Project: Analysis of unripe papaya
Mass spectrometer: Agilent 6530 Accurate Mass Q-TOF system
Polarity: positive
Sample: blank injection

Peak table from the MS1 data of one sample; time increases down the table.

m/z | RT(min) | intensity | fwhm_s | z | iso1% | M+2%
182.966 | 32.78 | 1.3e3 | 5 | - | - | -
230.247 | 32.80 | 1.7e3 | 24 | - | - | -
614.481 | 32.80 | 1.4e3 | 31 | - | - | -
363.309 | 32.80 | 1.4e3 | 9 | - | - | -
261.239 | 32.80 | 1.2e3 | 2 | - | - | -
291.250 | 32.81 | 1.4e3 | 5 | - | - | -
419.315 | 32.82 | 1.7e3 | 16 | - | - | -
274.271 | 32.83 | 1.7e3 | 7 | - | - | -
158.081 | 32.83 | 1.9e3 | 33 | - | - | -
284.330 | 32.84 | 1.9e3 | 33 | - | - | -
182.962 | 32.85 | 1.8e3 | 19 | - | - | -
158.082 | 32.85 | 1.5e3 | 4 | - | - | -
336.308 | 32.85 | 1.3e3 | 11 | - | - | -
572.434 | 32.86 | 2.5e3 | 51 | - | - | -
158.965 | 32.86 | 1.5e3 | 5 | - | - | -
512.400 | 32.87 | 1.5e3 | 2 | - | - | -
512.406 | 32.87 | 1.4e3 | 7 | - | - | -
408.315 | 32.88 | 1.5e3 | 3 | - | - | -
246.242 | 32.88 | 1.3e3 | 5 | - | - | -
363.309 | 32.88 | 1.3e3 | 16 | - | - | -
185.094 | 32.89 | 1.6e3 | 1 | - | - | -
502.376 | 32.89 | 1.2e3 | 11 | - | - | -
228.197 | 32.90 | 1.9e3 | 15 | - | - | -
748.040 | 32.90 | 1.7e3 | 7 | - | - | -
391.283 | 32.91 | 1.4e3 | 5 | - | - | -
340.392 | 32.92 | 1.3e3 | 8 | - | - | -
261.242 | 32.92 | 1.2e3 | 2 | - | - | -
185.098 | 32.93 | 2.0e3 | 2 | - | - | -
117.093 | 32.93 | 1.2e3 | 3 | - | - | -
512.411 | 32.94 | 1.4e3 | 4 | - | - | -
158.152 | 32.94 | 1.6e3 | 13 | - | - | -
335.279 | 32.94 | 1.3e3 | 8 | - | - | -
230.248 | 32.95 | 2.1e3 | 9 | - | - | -
408.309 | 32.96 | 1.8e3 | 21 | - | - | -
185.095 | 32.96 | 1.8e3 | 7 | - | - | -
308.277 | 32.96 | 1.3e3 | 2 | - | - | -
158.154 | 32.99 | 1.6e3 | 7 | - | - | -
274.273 | 33.00 | 1.7e3 | 6 | - | - | -
319.283 | 33.00 | 1.3e3 | 7 | - | - | -
193.143 | 33.02 | 1.2e3 | 5 | - | - | -
391.287 | 33.02 | 1.3e3 | 4 | - | - | -
308.279 | 33.04 | 1.3e3 | 10 | - | - | -
732.545 | 33.05 | 1.4e3 | 7 | - | - | -
185.092 | 33.05 | 1.6e3 | 2 | - | - | -
319.282 | 33.06 | 1.6e3 | 5 | - | - | -
427.378 | 33.07 | 1.3e3 | 11 | - | - | -
468.380 | 33.07 | 1.9e3 | 5 | - | - | -
102.088 | 33.08 | 1.2e3 | 6 | - | - | -
163.132 | 33.10 | 1.8e3 | 7 | - | - | -
360.361 | 33.12 | 2.2e3 | 6 | - | - | -
274.273 | 33.12 | 1.4e3 | 7 | - | - | -
408.306 | 33.13 | 2.1e3 | 2 | - | - | -
228.193 | 33.14 | 2.0e3 | 2 | - | - | -
228.226 | 33.14 | 1.3e3 | 2 | - | - | -
158.964 | 33.14 | 1.4e3 | 15 | - | - | -
218.210 | 33.15 | 1.6e3 | 7 | - | - | -
319.283 | 33.15 | 2.0e3 | 15 | - | - | -
274.272 | 33.15 | 1.6e3 | 3 | - | - | -
336.309 | 33.16 | 2.4e3 | 23 | - | - | -
182.964 | 33.16 | 1.6e3 | 7 | - | - | -
572.437 | 33.16 | 2.0e3 | 30 | - | - | -
353.137 | 33.16 | 1.7e3 | 7 | - | - | -
688.516 | 33.17 | 2.0e3 | 9 | 1 | 55 | -
185.096 | 33.17 | 1.7e3 | 20 | - | - | -
279.159 | 33.17 | 2.4e3 | 14 | - | - | -
570.455 | 33.17 | 1.7e3 | 32 | - | - | -
144.979 | 33.17 | 1.4e3 | 3 | - | - | -
616.465 | 33.18 | 1.8e3 | 41 | - | - | -
424.351 | 33.19 | 1.7e3 | 3 | - | - | -
308.279 | 33.19 | 1.4e3 | 1 | - | - | -
291.252 | 33.19 | 1.2e3 | 8 | - | - | -
158.964 | 33.21 | 1.3e3 | 15 | - | - | -
408.311 | 33.21 | 2.0e3 | 2 | - | - | -
284.330 | 33.22 | 1.7e3 | 25 | - | - | -
218.211 | 33.22 | 1.3e3 | 15 | - | - | -
228.194 | 33.23 | 1.7e3 | 2 | - | - | -
424.343 | 33.24 | 2.0e3 | 4 | - | - | -
102.089 | 33.24 | 1.4e3 | 11 | - | - | -
391.284 | 33.25 | 1.6e3 | 24 | - | - | -
308.279 | 33.25 | 1.4e3 | 10 | - | - | -
400.373 | 33.25 | 1.3e3 | 2 | - | - | -
728.588 | 33.26 | 1.5e3 | 14 | - | - | -
408.306 | 33.27 | 1.7e3 | 4 | - | - | -
163.130 | 33.27 | 1.7e3 | 13 | - | - | -
427.375 | 33.28 | 1.3e3 | 4 | - | - | -
380.334 | 33.28 | 1.6e3 | 11 | - | - | -
182.962 | 33.29 | 1.5e3 | 15 | - | - | -
419.316 | 33.30 | 1.8e3 | 15 | - | - | -
185.099 | 33.31 | 1.4e3 | 2 | - | - | -
427.376 | 33.32 | 1.4e3 | 4 | - | - | -
572.432 | 33.33 | 1.9e3 | 2 | - | - | -
102.086 | 33.35 | 1.2e3 | 7 | - | - | -
380.330 | 33.36 | 1.6e3 | 2 | - | - | -
424.347 | 33.37 | 1.7e3 | 2 | - | - | -
424.354 | 33.38 | 1.9e3 | 2 | - | - | -
512.412 | 33.39 | 1.4e3 | 23 | - | - | -
924.014 | 33.39 | 2.2e3 | 22 | - | - | -
694.141 | 33.39 | 1.9e3 | 22 | - | - | -
308.277 | 33.41 | 1.7e3 | 2 | - | - | -
261.241 | 33.41 | 1.2e3 | 13 | - | - | -
526.430 | 33.42 | 1.8e3 | 34 | - | - | -
185.098 | 33.42 | 1.5e3 | 1 | - | - | -
570.458 | 33.42 | 1.4e3 | 3 | - | - | -
304.299 | 33.42 | 1.2e3 | 18 | - | - | -
193.143 | 33.42 | 1.3e3 | 16 | - | - | -
427.380 | 33.42 | 1.2e3 | 4 | - | - | -
408.310 | 33.43 | 1.9e3 | 15 | - | - | -
424.357 | 33.43 | 1.6e3 | 3 | - | - | -
748.036 | 33.44 | 1.4e3 | 7 | - | - | -
230.246 | 33.44 | 2.0e3 | 22 | - | - | -
163.130 | 33.44 | 1.9e3 | 33 | - | - | -
182.960 | 33.44 | 1.6e3 | 6 | - | - | -
218.209 | 33.44 | 1.4e3 | 2 | - | - | -
102.089 | 33.44 | 1.2e3 | 3 | - | - | -
308.279 | 33.45 | 1.4e3 | 10 | - | - | -
185.097 | 33.46 | 1.6e3 | 2 | - | - | -
279.160 | 33.46 | 2.3e3 | 19 | - | - | -
149.027 | 33.46 | 1.2e3 | 2 | - | - | -
228.196 | 33.47 | 2.0e3 | 12 | - | - | -
380.326 | 33.47 | 1.5e3 | 3 | - | - | -
335.279 | 33.48 | 1.6e3 | 8 | - | - | -
218.211 | 33.48 | 1.4e3 | 4 | - | - | -
158.964 | 33.48 | 1.3e3 | 7 | - | - | -
185.094 | 33.48 | 1.6e3 | 3 | - | - | -
102.086 | 33.49 | 1.3e3 | 2 | - | - | -
482.392 | 33.49 | 1.2e3 | 4 | - | - | -
144.982 | 33.50 | 1.6e3 | 33 | - | - | -
529.405 | 33.50 | 1.3e3 | 4 | - | - | -
570.455 | 33.51 | 1.3e3 | 11 | - | - | -
247.228 | 33.51 | 1.3e3 | 12 | - | - | -
275.260 | 33.52 | 2.1e3 | 16 | - | - | -
380.330 | 33.52 | 1.6e3 | 1 | - | - | -
748.039 | 33.52 | 1.6e3 | 2 | - | - | -
185.098 | 33.52 | 1.5e3 | 3 | - | - | -
427.379 | 33.52 | 1.4e3 | 2 | - | - | -
512.411 | 33.52 | 1.2e3 | 5 | - | - | -
182.963 | 33.54 | 1.9e3 | 3 | - | - | -
557.448 | 33.54 | 1.8e3 | 3 | - | - | -
482.402 | 33.54 | 1.8e3 | 34 | - | - | -
297.243 | 33.54 | 1.3e3 | 6 | - | - | -
284.331 | 33.56 | 1.4e3 | 3 | - | - | -
193.146 | 33.56 | 1.2e3 | 4 | - | - | -
149.024 | 33.56 | 1.8e3 | 6 | - | - | -
274.273 | 33.56 | 1.7e3 | 5 | - | - | -
748.038 | 33.57 | 1.5e3 | 12 | - | - | -
228.196 | 33.58 | 2.3e3 | 8 | - | - | -
684.560 | 33.58 | 1.8e3 | 25 | 1 | 56 | -
102.088 | 33.60 | 1.4e3 | 11 | - | - | -
158.153 | 33.61 | 1.4e3 | 36 | - | - | -
158.081 | 33.62 | 2.1e3 | 43 | - | - | -
308.277 | 33.62 | 1.2e3 | 3 | - | - | -
246.241 | 33.62 | 1.5e3 | 8 | - | - | -
228.199 | 33.63 | 1.4e3 | 3 | - | - | -
335.277 | 33.63 | 1.3e3 | 10 | - | - | -
352.305 | 33.64 | 2.2e3 | 28 | - | - | -
279.164 | 33.64 | 1.4e3 | 2 | - | - | -
408.308 | 33.64 | 2.0e3 | 5 | - | - | -
304.296 | 33.65 | 1.3e3 | 14 | - | - | -
158.964 | 33.65 | 1.3e3 | 21 | - | - | -
408.313 | 33.67 | 1.7e3 | 2 | - | - | -
319.282 | 33.68 | 1.2e3 | 14 | - | - | -
408.309 | 33.69 | 2.1e3 | 14 | - | - | -
149.025 | 33.69 | 1.5e3 | 15 | - | - | -
513.418 | 33.70 | 2.4e3 | 7 | 1 | 31 | -
279.157 | 33.70 | 1.8e3 | 3 | - | - | -
158.154 | 33.70 | 1.3e3 | 2 | - | - | -
218.211 | 33.70 | 1.5e3 | 14 | - | - | -
228.197 | 33.71 | 1.8e3 | 10 | - | - | -
694.140 | 33.71 | 1.8e3 | 22 | - | - | -
427.376 | 33.72 | 1.3e3 | 10 | - | - | -
336.302 | 33.72 | 2.1e3 | 7 | - | - | -
279.161 | 33.73 | 1.9e3 | 2 | - | - | -
185.098 | 33.76 | 1.8e3 | 7 | - | - | -
274.270 | 33.77 | 1.5e3 | 3 | - | - | -
482.400 | 33.78 | 1.7e3 | 2 | - | - | -
279.158 | 33.79 | 1.5e3 | 6 | - | - | -
640.549 | 33.79 | 1.6e3 | 5 | - | - | -
102.086 | 33.80 | 1.5e3 | 4 | - | - | -
427.379 | 33.80 | 1.3e3 | 3 | - | - | -
182.962 | 33.82 | 1.4e3 | 20 | - | - | -
218.211 | 33.82 | 1.3e3 | 5 | - | - | -
230.247 | 33.83 | 2.2e3 | 50 | - | - | -
185.094 | 33.83 | 1.6e3 | 3 | - | - | -
640.552 | 33.83 | 1.6e3 | 2 | - | - | -
284.330 | 33.84 | 1.8e3 | 18 | - | - | -
279.162 | 33.85 | 1.2e3 | 1 | - | - | -
512.418 | 33.86 | 2.1e3 | 1 | - | - | -
185.099 | 33.86 | 2.0e3 | 4 | - | - | -
102.090 | 33.86 | 1.4e3 | 3 | - | - | -
275.259 | 33.87 | 1.3e3 | 3 | - | - | -
308.282 | 33.88 | 1.3e3 | 4 | - | - | -
512.412 | 33.88 | 2.2e3 | 4 | - | - | -
246.241 | 33.88 | 1.2e3 | 3 | - | - | -
287.224 | 33.88 | 1.7e3 | 2 | - | - | -
407.336 | 33.89 | 1.3e3 | 1 | - | - | -
158.153 | 33.89 | 1.6e3 | 13 | - | - | -
336.308 | 33.90 | 1.6e3 | 2 | - | - | -
748.038 | 33.90 | 1.7e3 | 10 | - | - | -
218.210 | 33.90 | 1.7e3 | 3 | - | - | -
291.247 | 33.90 | 1.3e3 | 3 | - | - | -
